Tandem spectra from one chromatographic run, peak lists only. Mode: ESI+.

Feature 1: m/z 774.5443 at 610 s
120.937 <27.08> 145.972 <10.85> 163.985 <55.03> 184.052 <52.05> 307.289 <15.20> 308.291 <5.61> 463.217 <19.73> 611.540 <11.38> 633.523 <31.81> 634.526 <17.75> 731.501 <77.05> 732.503 <37.50> 733.506 <11.16> 771.569 <16.06> 771.621 <18.66> 772.558 <13.04> 772.613 <18.60> 774.544 <100.00>

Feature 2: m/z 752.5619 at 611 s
95.053 <5.00> 105.039 <4.32> 107.056 <4.41> 119.057 <6.81> 121.073 <6.96> 133.075 <5.76> 135.090 <4.55> 203.160 <12.68> 269.213 <6.70> 294.303 <10.81> 307.288 <13.42> 330.268 <4.42> 361.265 <100.00> 362.269 <25.32> 392.285 <31.20> 393.287 <7.11> 611.540 <8.45> 612.540 <4.64>

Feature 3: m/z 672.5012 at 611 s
218.132 <2.50> 352.252 <22.22> 353.257 <5.18> 416.253 <100.00> 417.257 <27.49> 418.255 <6.67> 669.488 <2.68> 669.582 <3.35> 670.552 <3.74> 672.502 <9.30>

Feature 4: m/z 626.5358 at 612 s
84.994 <18.85> 95.054 <3.27> 161.108 <3.19> 189.143 <3.86> 191.160 <3.01> 257.236 <3.27> 297.193 <9.14> 309.193 <5.06> 311.211 <7.35> 327.219 <3.43> 368.266 <3.45> 369.195 <10.16> 563.440 <3.56> 623.032 <19.14> 623.443 <8.00> 624.031 <6.36> 624.518 <60.64> 626.535 <100.00>

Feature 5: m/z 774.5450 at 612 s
120.937 <21.59> 163.985 <50.05> 184.052 <66.26> 307.287 <26.37> 414.266 <7.14> 463.219 <18.96> 611.543 <11.58> 633.522 <43.04> 634.526 <19.63> 635.524 <7.43> 731.501 <100.00> 732.506 <57.32> 733.513 <10.85> 771.555 <18.29> 771.620 <21.51> 772.575 <27.44> 772.624 <22.69> 774.543 <95.75>

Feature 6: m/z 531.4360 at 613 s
93.037 <1.49> 107.055 <1.63> 119.057 <1.08> 135.088 <1.37> 137.109 <0.93> 147.094 <1.11> 153.031 <1.81> 250.240 <1.04> 256.248 <0.99> 262.239 <23.35> 277.167 <1.17> 280.252 <2.88> 377.294 <1.93> 469.362 <2.05> 528.408 <2.71> 529.282 <1.06> 529.420 <23.84> 531.436 <100.00>

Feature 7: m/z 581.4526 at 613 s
133.074 <3.34> 135.092 <2.40> 262.238 <2.88> 269.175 <2.35> 275.187 <2.32> 307.193 <1.84> 323.189 <5.65> 324.188 <2.78> 325.204 <27.71> 326.209 <6.77> 327.217 <26.78> 328.221 <5.00> 578.424 <7.12> 578.588 <2.58> 578.658 <1.99> 579.357 <2.28> 579.438 <47.73> 581.453 <100.00>

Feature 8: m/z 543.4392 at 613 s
149.071 <13.88> 165.068 <100.00> 166.072 <11.24> 175.090 <5.49> 177.070 <12.18> 189.070 <7.70> 189.107 <6.48> 191.087 <15.56> 203.087 <16.04> 205.103 <22.83> 213.109 <5.34> 217.105 <9.14> 231.121 <18.25> 259.155 <9.89> 269.175 <9.28> 287.188 <20.64> 541.422 <12.51> 543.435 <6.67>

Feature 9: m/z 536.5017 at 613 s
94.033 <3.22> 250.238 <8.76> 256.249 <3.83> 262.238 <100.00> 263.242 <20.57> 280.250 <18.79> 281.253 <3.90> 518.489 <3.25>

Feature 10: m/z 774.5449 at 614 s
120.938 <22.58> 163.986 <59.08> 184.052 <38.21> 307.286 <17.25> 371.247 <7.29> 463.215 <21.12> 464.221 <6.82> 611.543 <7.46> 633.522 <35.89> 634.523 <15.84> 731.501 <100.00> 732.503 <46.22> 733.506 <8.61> 771.559 <9.63> 771.628 <14.89> 772.570 <13.90> 772.628 <14.97> 774.543 <90.48>

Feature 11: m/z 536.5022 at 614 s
94.033 <3.20> 250.237 <7.52> 256.249 <4.12> 262.239 <100.00> 263.242 <21.19> 264.246 <2.53> 280.250 <17.60> 281.254 <3.38> 518.490 <2.87>

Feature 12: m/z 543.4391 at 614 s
135.091 <6.13> 149.071 <15.82> 163.088 <7.49> 165.068 <100.00> 166.072 <14.32> 177.069 <13.16> 189.071 <9.83> 189.109 <6.52> 191.086 <12.26> 203.087 <23.60> 205.104 <23.16> 217.102 <8.31> 231.122 <21.47> 259.154 <9.38> 269.177 <5.45> 287.188 <16.91> 289.167 <13.12> 543.431 <7.26>

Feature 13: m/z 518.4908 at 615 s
94.032 <4.13> 109.072 <2.19> 250.238 <7.24> 256.249 <3.90> 262.239 <100.00> 263.241 <22.38> 264.245 <3.16> 280.250 <17.47> 281.254 <4.75> 515.356 <2.37>

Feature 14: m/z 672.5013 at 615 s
150.064 <2.43> 218.135 <4.57> 352.252 <33.76> 353.257 <8.24> 354.263 <2.37> 416.253 <100.00> 417.256 <29.79> 418.255 <6.16> 608.502 <17.22> 609.506 <7.35> 610.503 <2.29> 613.480 <3.82> 669.474 <2.10> 669.554 <2.76> 670.528 <2.88> 670.574 <2.62> 672.502 <60.40>

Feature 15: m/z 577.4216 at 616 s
321.172 <10.93> 322.174 <2.42> 323.186 <1.57> 339.184 <2.70> 340.185 <0.60> 575.418 <1.60> 575.455 <1.19> 577.422 <100.00>

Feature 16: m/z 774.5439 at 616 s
120.938 <27.93> 145.972 <10.63> 163.985 <62.01> 184.052 <28.15> 262.241 <7.70> 307.289 <22.41> 414.267 <6.68> 463.217 <26.66> 464.219 <7.10> 611.536 <8.83> 633.522 <42.31> 634.524 <24.05> 731.499 <97.85> 732.504 <48.22> 733.507 <9.91> 771.628 <13.44> 772.596 <18.29> 774.544 <100.00>

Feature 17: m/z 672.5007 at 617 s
218.134 <3.87> 284.185 <1.75> 352.252 <37.96> 353.256 <9.02> 369.229 <2.93> 416.253 <71.83> 417.256 <21.41> 418.257 <4.96> 608.499 <25.46> 609.503 <10.70> 610.510 <2.35> 613.478 <2.97> 669.506 <3.70> 669.545 <3.09> 669.588 <2.78> 670.496 <2.72> 670.548 <3.50> 672.502 <100.00>

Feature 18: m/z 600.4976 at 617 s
145.075 <26.45> 147.091 <34.55> 159.093 <30.41> 161.109 <43.01> 177.069 <35.06> 217.105 <23.27> 225.147 <35.09> 243.122 <25.65> 253.181 <59.50> 281.176 <75.05> 299.188 <100.00> 300.193 <31.40> 341.201 <21.80> 343.214 <52.54> 347.248 <29.90> 499.374 <36.20> 597.446 <55.54> 598.451 <49.39>

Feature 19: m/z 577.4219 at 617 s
321.172 <12.96> 322.176 <2.53> 323.186 <1.15> 339.184 <3.45> 340.185 <0.83> 575.459 <0.77> 577.422 <100.00>

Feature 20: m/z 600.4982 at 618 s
121.074 <30.90> 133.075 <32.68> 145.077 <26.80> 147.091 <27.37> 159.094 <36.13> 161.110 <39.80> 171.093 <25.46> 197.114 <42.90> 217.104 <25.65> 225.146 <44.12> 253.181 <70.09> 281.176 <91.52> 299.189 <89.38> 300.191 <25.46> 341.197 <41.60> 343.212 <91.90> 597.449 <100.00> 598.467 <64.32>

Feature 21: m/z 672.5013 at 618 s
150.065 <1.89> 218.134 <2.75> 284.188 <2.20> 352.252 <38.18> 353.257 <11.59> 354.267 <3.59> 416.253 <68.95> 417.256 <21.63> 418.252 <4.33> 419.247 <1.73> 608.501 <25.88> 609.505 <11.88> 610.506 <1.76> 669.513 <3.43> 669.580 <3.36> 670.506 <2.21> 670.560 <3.25> 672.501 <100.00>

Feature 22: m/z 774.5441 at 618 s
120.938 <24.50> 145.972 <9.30> 163.985 <63.04> 184.052 <23.61> 262.237 <6.46> 307.288 <20.18> 463.217 <21.88> 611.541 <8.92> 633.522 <41.38> 634.525 <22.85> 651.534 <7.65> 731.499 <100.00> 732.505 <47.27> 733.507 <10.00> 771.559 <6.50> 771.628 <13.38> 772.588 <13.66> 774.545 <85.84>

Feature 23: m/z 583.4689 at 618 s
123.089 <2.07> 171.093 <2.21> 323.185 <3.34> 324.190 <3.71> 325.168 <2.15> 325.205 <17.21> 326.205 <4.25> 327.216 <20.09> 328.224 <4.98> 329.201 <6.45> 568.469 <2.13> 580.437 <14.47> 580.634 <9.41> 581.274 <3.57> 581.342 <3.18> 581.451 <80.57> 581.640 <3.35> 583.467 <100.00>

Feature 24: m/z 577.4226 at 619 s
145.079 <0.79> 196.074 <4.84> 211.127 <0.60> 299.149 <3.00> 300.155 <1.18> 321.171 <8.94> 322.175 <1.24> 323.186 <4.68> 324.196 <1.17> 325.202 <2.64> 339.186 <3.33> 340.191 <0.84> 557.462 <0.62> 574.441 <2.14> 574.515 <1.25> 575.422 <3.99> 575.463 <4.69> 577.422 <100.00>

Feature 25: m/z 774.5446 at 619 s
120.938 <23.85> 145.973 <9.39> 163.985 <64.21> 184.052 <20.64> 307.290 <21.33> 414.268 <7.27> 463.217 <25.22> 611.538 <11.10> 633.519 <38.21> 634.525 <21.12> 731.500 <100.00> 732.505 <50.15> 733.508 <15.92> 771.565 <7.56> 771.631 <12.66> 772.579 <17.47> 772.613 <13.67> 774.544 <96.97>

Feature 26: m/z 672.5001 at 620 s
163.125 <4.53> 352.252 <44.60> 353.257 <19.01> 381.343 <4.72> 416.253 <83.30> 417.256 <27.59> 418.255 <5.09> 608.500 <18.54> 609.500 <13.18> 611.509 <5.12> 613.478 <4.68> 629.376 <15.87> 630.370 <4.61> 669.518 <14.70> 669.573 <14.72> 670.518 <10.56> 670.562 <13.93> 672.503 <100.00>

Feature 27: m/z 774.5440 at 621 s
120.938 <31.45> 145.973 <8.49> 163.985 <51.81> 184.052 <18.31> 307.290 <17.49> 463.219 <23.93> 464.222 <5.93> 611.538 <10.69> 612.542 <5.80> 633.523 <38.13> 634.525 <15.03> 731.500 <100.00> 732.503 <43.55> 733.510 <7.39> 771.625 <8.90> 772.577 <13.15> 772.622 <10.78> 774.545 <82.71>

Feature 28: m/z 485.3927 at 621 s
123.014 <5.41> 123.052 <3.58> 137.030 <3.10> 163.053 <3.10> 165.106 <3.31> 195.046 <2.45> 197.060 <3.14> 221.097 <3.34> 235.122 <2.58> 237.094 <7.75> 274.100 <2.79> 279.104 <2.69> 351.206 <2.72> 353.189 <3.27> 483.257 <5.76> 483.293 <3.69> 483.495 <3.00> 485.392 <100.00>

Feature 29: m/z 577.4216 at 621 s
95.051 <2.60> 123.089 <2.78> 149.109 <2.84> 167.045 <1.95> 171.094 <2.97> 185.109 <2.48> 203.166 <1.90> 235.118 <2.10> 237.095 <2.37> 321.172 <12.85> 322.177 <2.91> 323.189 <14.07> 325.202 <13.68> 574.449 <8.72> 575.284 <2.24> 575.325 <2.45> 575.459 <21.70> 577.420 <100.00>

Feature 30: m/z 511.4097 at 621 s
209.061 <3.55> 223.087 <2.06> 254.234 <6.86> 256.249 <8.53> 267.105 <3.09> 274.264 <2.93> 280.247 <2.49> 282.264 <6.27> 283.252 <9.69> 307.136 <2.55> 310.300 <3.23> 323.134 <2.14> 356.382 <2.49> 391.233 <2.31> 508.574 <3.68> 509.256 <5.02> 509.392 <9.48> 511.409 <100.00>

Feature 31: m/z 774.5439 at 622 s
120.937 <30.08> 145.973 <9.91> 163.985 <68.80> 184.052 <19.70> 307.288 <22.30> 445.265 <7.51> 463.218 <23.17> 611.539 <9.92> 633.523 <38.11> 634.523 <18.57> 731.501 <100.00> 732.503 <44.53> 733.507 <13.00> 771.579 <7.32> 771.623 <8.40> 772.570 <19.10> 772.625 <11.11> 774.543 <95.75>

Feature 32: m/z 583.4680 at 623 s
145.075 <2.44> 282.263 <3.70> 295.193 <5.93> 299.189 <2.31> 323.188 <2.28> 325.202 <27.61> 326.209 <5.62> 327.218 <22.12> 328.221 <4.72> 329.230 <5.35> 495.421 <2.82> 580.440 <12.65> 580.636 <7.41> 581.279 <3.78> 581.327 <3.99> 581.453 <68.85> 581.641 <3.08> 583.468 <100.00>

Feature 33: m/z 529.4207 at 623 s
119.056 <2.73> 123.050 <1.40> 139.048 <1.33> 146.076 <1.29> 181.065 <2.45> 184.153 <1.84> 197.057 <1.36> 212.147 <1.45> 221.100 <1.41> 223.077 <1.16> 235.113 <2.58> 273.163 <2.42> 275.189 <3.92> 416.321 <2.57> 501.424 <1.57> 527.313 <2.61> 527.401 <7.73> 529.420 <100.00>

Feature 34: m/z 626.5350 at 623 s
84.995 <18.71> 161.109 <5.62> 297.192 <6.95> 307.192 <12.60> 308.195 <4.71> 311.212 <5.87> 327.219 <6.74> 367.217 <8.40> 369.230 <6.05> 371.211 <12.16> 563.438 <21.98> 564.445 <16.72> 565.451 <6.91> 623.032 <24.98> 623.464 <24.22> 624.036 <6.96> 624.515 <34.42> 626.537 <100.00>

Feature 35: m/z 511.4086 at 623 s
84.995 <9.04> 128.079 <5.79> 223.077 <6.35> 228.213 <4.73> 254.234 <6.35> 256.248 <35.11> 257.249 <6.11> 267.105 <4.10> 274.255 <4.45> 282.264 <7.70> 283.252 <32.20> 284.251 <5.40> 321.153 <5.19> 508.589 <7.84> 509.252 <7.56> 509.395 <6.32> 509.574 <4.31> 511.409 <100.00>

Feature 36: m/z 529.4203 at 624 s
83.014 <2.72> 95.022 <2.61> 105.040 <3.46> 123.013 <4.24> 177.063 <2.61> 179.047 <3.70> 212.145 <5.68> 223.075 <4.90> 237.092 <3.25> 255.108 <2.45> 263.187 <2.45> 270.220 <2.56> 275.189 <2.72> 277.163 <3.12> 283.254 <5.60> 527.300 <5.12> 527.399 <14.12> 529.419 <100.00>

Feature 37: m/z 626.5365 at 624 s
84.994 <10.94> 99.012 <7.42> 161.109 <5.15> 297.192 <6.54> 307.192 <20.56> 311.208 <7.27> 367.218 <8.44> 369.195 <8.24> 369.233 <5.70> 371.210 <22.12> 372.215 <5.75> 563.441 <36.89> 564.448 <20.83> 565.452 <8.11> 623.031 <14.07> 623.466 <21.64> 624.519 <37.01> 626.536 <100.00>

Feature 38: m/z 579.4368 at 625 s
107.055 <1.75> 109.072 <2.56> 123.014 <1.94> 149.069 <2.12> 251.110 <1.71> 282.264 <4.93> 321.169 <4.10> 322.241 <2.05> 323.188 <14.73> 324.192 <2.67> 325.203 <10.42> 326.207 <4.25> 327.217 <7.10> 576.421 <3.53> 576.473 <3.11> 576.514 <1.76> 577.422 <32.01> 579.437 <100.00>

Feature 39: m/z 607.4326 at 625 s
95.051 <1.20> 107.055 <1.41> 119.057 <1.13> 147.090 <1.43> 159.093 <1.27> 163.050 <1.51> 165.066 <1.11> 175.093 <1.48> 177.070 <2.28> 341.199 <2.29> 351.184 <22.75> 352.188 <6.13> 353.198 <4.53> 369.196 <1.70> 604.506 <2.24> 605.457 <4.15> 605.514 <2.21> 607.434 <100.00>

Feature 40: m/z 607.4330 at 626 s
109.070 <1.22> 119.056 <1.53> 133.077 <1.24> 161.072 <1.25> 165.069 <1.22> 177.070 <3.49> 279.154 <1.26> 323.184 <1.84> 325.204 <1.29> 341.202 <1.83> 351.183 <24.57> 352.188 <5.00> 353.202 <5.42> 354.200 <1.35> 604.455 <2.33> 604.497 <3.54> 605.445 <4.62> 607.433 <100.00>

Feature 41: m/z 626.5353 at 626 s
84.994 <15.82> 109.071 <4.45> 297.194 <8.13> 299.150 <4.62> 307.192 <8.91> 311.211 <8.53> 367.218 <7.73> 369.193 <6.57> 369.230 <7.06> 371.210 <15.60> 563.445 <22.16> 564.447 <13.53> 565.454 <7.11> 623.030 <9.79> 623.465 <14.28> 624.033 <4.21> 624.520 <34.42> 626.536 <100.00>

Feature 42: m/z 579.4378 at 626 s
119.057 <0.98> 143.058 <1.04> 149.071 <0.99> 159.094 <1.39> 163.089 <1.23> 199.131 <1.33> 262.238 <3.35> 267.254 <1.10> 321.170 <2.33> 323.186 <8.51> 324.192 <1.08> 324.220 <1.41> 325.202 <10.25> 327.216 <2.32> 523.406 <1.28> 576.489 <2.17> 577.422 <22.22> 579.437 <100.00>

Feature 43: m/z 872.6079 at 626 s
86.062 <1.03> 104.076 <16.44> 105.079 <1.06> 132.075 <8.22> 178.087 <1.50> 533.252 <2.29> 544.360 <1.57> 592.267 <2.07> 593.274 <6.53> 594.277 <2.78> 595.270 <1.07> 685.610 <1.71> 686.615 <1.38> 869.579 <1.91> 869.663 <2.01> 870.578 <1.92> 870.626 <1.95> 872.607 <100.00>

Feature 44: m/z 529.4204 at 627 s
81.035 <1.52> 95.054 <0.84> 107.056 <0.88> 159.094 <1.28> 256.248 <3.58> 259.229 <1.03> 275.185 <1.32> 276.255 <9.69> 277.256 <0.89> 283.246 <0.97> 294.267 <0.98> 295.135 <1.03> 307.101 <0.88> 429.325 <1.09> 511.404 <0.93> 527.346 <1.04> 527.397 <1.81> 529.420 <100.00>

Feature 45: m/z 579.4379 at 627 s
81.034 <1.47> 107.054 <2.91> 119.057 <1.57> 121.072 <1.94> 123.090 <2.00> 133.074 <1.70> 137.069 <1.59> 145.076 <1.83> 225.147 <1.27> 262.238 <4.95> 321.169 <1.71> 323.188 <10.98> 324.189 <2.37> 325.203 <8.05> 339.180 <2.41> 576.419 <5.94> 577.421 <27.32> 579.436 <100.00>

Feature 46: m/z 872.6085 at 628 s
104.076 <14.98> 132.075 <7.71> 133.080 <1.36> 178.085 <1.95> 533.256 <1.62> 544.362 <2.27> 545.370 <1.25> 592.263 <2.44> 593.274 <4.47> 594.275 <1.29> 685.611 <2.20> 806.609 <5.26> 807.614 <1.81> 869.564 <2.44> 869.645 <2.87> 870.610 <2.55> 870.653 <2.10> 872.606 <100.00>

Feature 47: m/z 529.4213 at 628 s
91.022 <3.84> 93.036 <4.03> 105.040 <5.78> 109.068 <4.55> 111.089 <4.98> 119.054 <3.13> 133.073 <3.13> 147.093 <5.45> 187.129 <5.69> 217.099 <4.31> 233.174 <3.65> 236.185 <3.37> 270.204 <3.18> 276.264 <7.06> 429.330 <17.40> 430.322 <3.79> 490.457 <3.27> 529.420 <100.00>

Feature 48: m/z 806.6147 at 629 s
184.053 <2.02> 401.295 <1.02> 803.620 <1.90> 804.624 <1.33> 806.615 <100.00>

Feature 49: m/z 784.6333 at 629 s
247.226 <3.85> 259.227 <17.77> 260.231 <4.51> 276.255 <100.00> 277.258 <24.21> 294.266 <11.66> 328.310 <19.42> 329.314 <6.23> 394.361 <4.84> 424.372 <17.37> 425.375 <4.54> 586.557 <37.45> 587.558 <18.68> 588.567 <10.34> 604.564 <21.45> 605.570 <8.62> 766.623 <10.59> 767.622 <6.43>

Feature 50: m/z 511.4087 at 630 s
84.993 <3.24> 132.052 <2.52> 136.012 <3.71> 228.217 <1.82> 238.165 <8.21> 239.165 <2.46> 248.151 <5.08> 254.231 <2.25> 256.250 <13.18> 272.280 <1.94> 282.263 <2.32> 283.248 <10.94> 356.380 <3.16> 357.378 <1.85> 508.582 <3.09> 509.258 <4.05> 509.582 <3.45> 511.408 <100.00>

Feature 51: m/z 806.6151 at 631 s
184.054 <1.61> 333.156 <0.53> 738.562 <0.56> 802.622 <0.79> 803.625 <3.00> 804.617 <1.19> 804.701 <0.53> 806.615 <100.00>

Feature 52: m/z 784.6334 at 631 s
184.053 <3.96> 259.228 <15.08> 260.229 <3.88> 276.256 <100.00> 277.258 <24.19> 294.267 <9.31> 328.311 <20.26> 329.314 <4.39> 366.326 <3.81> 394.362 <4.94> 424.374 <13.40> 586.555 <32.91> 587.559 <10.93> 588.567 <9.64> 604.565 <20.48> 605.571 <9.32> 766.622 <11.38> 767.625 <7.02>

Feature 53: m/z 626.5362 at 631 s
84.994 <18.05> 99.012 <4.59> 109.070 <3.74> 144.076 <3.56> 209.172 <3.91> 297.194 <7.06> 311.211 <8.54> 312.213 <4.02> 327.220 <28.37> 369.232 <5.78> 563.441 <3.50> 565.456 <5.13> 623.032 <12.60> 623.464 <26.54> 624.030 <3.83> 624.466 <17.02> 624.519 <23.68> 626.536 <100.00>

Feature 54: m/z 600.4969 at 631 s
133.074 <25.93> 157.080 <16.93> 163.052 <22.42> 165.068 <14.15> 173.114 <15.22> 179.123 <77.44> 299.189 <16.68> 317.202 <15.54> 341.239 <13.82> 342.203 <13.74> 343.213 <100.00> 344.220 <30.50> 359.284 <22.98> 377.300 <28.06> 531.435 <18.16> 540.447 <14.47> 597.455 <58.39> 598.459 <62.31>

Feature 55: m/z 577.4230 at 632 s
95.053 <3.45> 133.075 <2.57> 137.109 <2.44> 163.052 <6.53> 173.078 <2.24> 177.069 <2.11> 276.213 <2.42> 321.173 <7.37> 322.175 <2.64> 323.187 <20.98> 324.194 <2.07> 325.205 <16.24> 339.185 <8.14> 574.455 <2.54> 575.416 <5.16> 575.460 <5.92> 575.510 <2.19> 577.421 <100.00>

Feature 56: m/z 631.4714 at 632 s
269.173 <2.85> 327.219 <100.00> 328.222 <18.79> 329.225 <3.31> 375.242 <3.05> 560.499 <2.21> 628.461 <3.81> 628.523 <7.47> 628.614 <3.55> 629.472 <8.18> 629.585 <2.32>

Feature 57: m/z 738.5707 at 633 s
184.054 <2.26> 315.177 <1.95> 358.299 <17.43> 359.305 <3.76> 360.312 <2.39> 361.264 <4.31> 407.272 <1.83> 408.284 <3.91> 482.322 <22.60> 483.328 <6.35> 614.547 <31.35> 615.552 <16.71> 616.553 <2.52> 663.520 <3.77> 664.528 <3.68> 665.530 <2.05> 735.559 <2.51> 738.569 <100.00>

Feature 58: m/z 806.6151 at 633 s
104.077 <2.14> 128.116 <2.91> 161.110 <2.47> 184.054 <7.32> 196.055 <2.58> 341.202 <1.54> 383.365 <3.22> 500.352 <2.26> 575.469 <1.61> 614.551 <2.10> 738.568 <9.55> 739.579 <7.52> 740.576 <2.10> 802.613 <3.11> 803.619 <13.39> 804.629 <5.70> 804.696 <3.13> 806.616 <100.00>

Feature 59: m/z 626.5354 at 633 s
84.995 <14.66> 99.012 <8.42> 135.090 <4.35> 144.076 <5.16> 297.193 <8.42> 311.209 <13.54> 327.222 <6.85> 367.217 <4.69> 369.233 <5.40> 371.247 <4.86> 560.501 <14.49> 565.461 <6.81> 623.032 <12.09> 623.462 <33.11> 624.032 <5.78> 624.472 <15.58> 624.517 <29.44> 626.536 <100.00>

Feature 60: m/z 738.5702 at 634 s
184.051 <4.20> 315.181 <3.90> 358.300 <20.68> 359.303 <8.16> 361.265 <3.34> 407.278 <3.26> 408.281 <3.34> 482.325 <27.88> 483.325 <8.06> 614.548 <33.23> 615.553 <16.26> 616.557 <3.15> 663.524 <4.03> 664.532 <7.31> 735.462 <2.34> 735.509 <2.38> 736.559 <2.69> 738.571 <100.00>

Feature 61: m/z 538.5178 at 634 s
252.254 <10.21> 253.257 <2.69> 264.254 <100.00> 265.257 <22.25> 266.260 <2.15> 282.266 <17.21> 283.269 <3.29> 520.506 <3.24>

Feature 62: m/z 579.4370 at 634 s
81.036 <0.73> 105.039 <1.05> 121.072 <0.74> 133.074 <1.03> 177.065 <0.72> 196.075 <1.01> 282.266 <1.04> 294.233 <1.21> 322.246 <1.14> 323.187 <13.33> 324.197 <2.84> 325.202 <4.24> 326.210 <1.02> 576.421 <0.82> 576.490 <1.15> 577.315 <1.09> 577.425 <7.87> 579.437 <100.00>

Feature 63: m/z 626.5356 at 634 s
84.994 <17.65> 99.012 <6.29> 144.077 <3.63> 297.193 <6.05> 311.211 <13.11> 367.217 <5.64> 371.214 <3.40> 371.247 <4.60> 560.499 <37.52> 561.504 <9.97> 563.445 <4.04> 565.455 <5.97> 566.456 <4.45> 623.035 <10.31> 623.467 <11.29> 624.031 <6.87> 624.518 <23.06> 626.535 <100.00>

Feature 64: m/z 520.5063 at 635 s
252.255 <11.21> 256.249 <2.56> 264.254 <100.00> 265.258 <20.95> 282.265 <13.59> 283.268 <3.39>

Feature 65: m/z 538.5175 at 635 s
252.253 <11.44> 253.256 <2.29> 264.254 <100.00> 265.258 <21.30> 282.266 <15.65> 283.270 <3.46> 520.505 <2.67>

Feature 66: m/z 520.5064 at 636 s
252.254 <9.97> 253.256 <2.48> 264.254 <100.00> 265.257 <23.00> 282.268 <18.77> 283.271 <3.61>

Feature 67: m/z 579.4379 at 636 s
145.074 <2.16> 161.108 <2.16> 179.085 <2.06> 196.074 <9.00> 276.218 <2.25> 322.247 <6.95> 323.189 <18.93> 324.189 <2.52> 325.202 <5.63> 326.201 <2.12> 327.211 <2.80> 537.455 <2.50> 576.434 <5.79> 576.460 <5.15> 576.546 <2.19> 577.314 <2.87> 577.423 <16.32> 579.437 <100.00>

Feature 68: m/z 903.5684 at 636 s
503.241 <9.17> 521.252 <5.29> 537.248 <18.79> 538.256 <31.05> 539.258 <10.21> 565.242 <28.52> 566.247 <10.58> 581.276 <11.08> 607.255 <17.98> 608.258 <6.56> 624.260 <9.42> 625.266 <90.38> 626.269 <37.94> 627.277 <7.15> 885.558 <24.02> 886.561 <18.79> 887.564 <5.22> 903.568 <100.00>

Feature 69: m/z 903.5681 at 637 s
503.241 <12.73> 521.252 <7.09> 537.248 <18.44> 538.255 <37.62> 539.260 <13.77> 565.245 <32.62> 566.249 <13.62> 581.275 <11.49> 606.245 <6.26> 607.254 <21.11> 608.258 <8.75> 624.260 <9.54> 625.265 <100.00> 626.268 <39.53> 627.272 <8.97> 885.556 <26.54> 886.560 <16.77> 903.568 <91.99>

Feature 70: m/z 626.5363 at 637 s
84.994 <16.85> 99.012 <7.05> 297.193 <4.44> 307.191 <4.14> 309.206 <5.74> 311.211 <11.39> 367.216 <6.51> 369.230 <8.20> 371.212 <6.29> 371.245 <10.55> 560.505 <6.03> 565.457 <7.40> 567.478 <4.06> 623.032 <8.85> 623.465 <8.04> 623.511 <4.32> 624.518 <20.28> 626.535 <100.00>

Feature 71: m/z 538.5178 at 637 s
137.027 <2.28> 181.061 <2.55> 223.079 <2.14> 252.253 <13.09> 256.246 <2.39> 262.239 <3.59> 264.254 <100.00> 265.258 <15.73> 266.266 <3.23> 281.282 <2.31> 282.266 <24.67> 283.269 <4.80> 325.156 <2.11> 520.509 <3.26> 535.403 <2.73> 536.611 <10.47>

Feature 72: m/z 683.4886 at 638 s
84.994 <7.46> 275.110 <7.48> 339.219 <8.31> 360.278 <14.10> 367.276 <7.76> 383.248 <19.18> 384.253 <6.23> 399.244 <90.09> 400.249 <24.11> 424.281 <33.81> 425.288 <6.13> 427.235 <6.52> 616.527 <19.37> 617.526 <8.92> 623.461 <8.14> 680.527 <74.76> 681.533 <39.92> 683.489 <100.00>

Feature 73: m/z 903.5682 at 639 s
503.240 <11.49> 537.248 <19.54> 538.254 <32.57> 539.255 <10.00> 565.244 <32.47> 581.273 <12.40> 591.262 <19.46> 592.259 <10.51> 607.258 <23.27> 608.261 <10.17> 609.271 <12.40> 623.284 <24.46> 625.265 <100.00> 626.270 <38.92> 885.556 <27.86> 886.562 <21.47> 901.592 <18.25> 903.570 <87.30>

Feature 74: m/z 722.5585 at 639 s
104.076 <24.33> 114.061 <2.16> 123.088 <1.74> 132.076 <9.44> 133.075 <1.53> 142.062 <3.90> 147.091 <2.49> 178.084 <2.99> 184.051 <3.86> 363.174 <1.69> 467.314 <1.53> 551.320 <2.30> 666.504 <1.48> 685.437 <6.46> 719.516 <2.77> 719.577 <4.30> 720.539 <3.57> 722.558 <100.00>

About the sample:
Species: Lobophytum sp.
Mass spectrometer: maXis
Sample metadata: material: soft coral extract
Dataset: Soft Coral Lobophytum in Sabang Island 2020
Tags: Soft Coral, Diterpene, Cembranoids
